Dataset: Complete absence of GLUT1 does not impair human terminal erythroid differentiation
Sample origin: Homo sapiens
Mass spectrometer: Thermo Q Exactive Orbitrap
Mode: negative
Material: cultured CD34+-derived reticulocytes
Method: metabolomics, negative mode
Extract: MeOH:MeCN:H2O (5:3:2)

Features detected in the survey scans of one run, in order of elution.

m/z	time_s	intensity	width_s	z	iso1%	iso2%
132.980	267	1.4e3	8	-	-	-
158.892	267	9.8e3	4	-	-	-
123.007	268	2.2e3	9	-	-	-
416.899	268	1.6e3	12	-	-	-
172.141	268	1.6e3	10	-	-	-
893.156	268	1.4e3	8	-	-	-
134.023	268	1.3e3	7	-	-	-
804.107	268	1.2e3	11	-	-	-
162.967	269	1.3e4	28	-	-	-
163.022	269	1.9e3	14	-	-	-
176.858	269	1.9e3	10	-	-	-
350.870	269	1.5e3	13	-	-	-
114.055	269	1.6e3	14	-	-	-
230.045	269	1.6e3	14	-	-	-
248.895	269	1.6e3	4	-	-	-
116.961	269	1.5e3	17	-	-	-
138.986	269	1.4e3	3	-	-	-
198.917	270	2.3e3	12	-	-	-
247.170	270	1.9e3	21	-	-	-
217.002	270	1.3e3	5	-	-	-
158.938	270	1.7e3	11	-	-	-
226.931	270	1.5e3	6	-	-	-
91.028	271	2.2e3	20	-	-	-
320.861	271	1.5e3	12	-	-	-
119.024	271	1.4e3	2	-	-	-
136.050	271	1.2e3	3	-	-	-
169.122	271	1.2e3	5	-	-	-
378.922	271	1.5e3	7	-	-	-
302.939	271	1.3e3	5	-	-	-
84.989	272	2.9e4	14	-	-	-
138.018	272	1.0e4	6	-	-	-
118.925	272	7.2e3	5	-	-	-
115.050	272	2.2e3	21	-	-	-
156.964	272	1.7e3	16	-	-	-
523.080	272	1.7e3	4	-	-	-
119.034	272	1.5e3	4	-	-	-
200.173	272	1.5e3	7	-	-	-
288.901	272	1.3e3	4	-	-	-
99.007	272	2.6e3	17	-	-	-
640.129	272	2.1e3	31	-	-	-
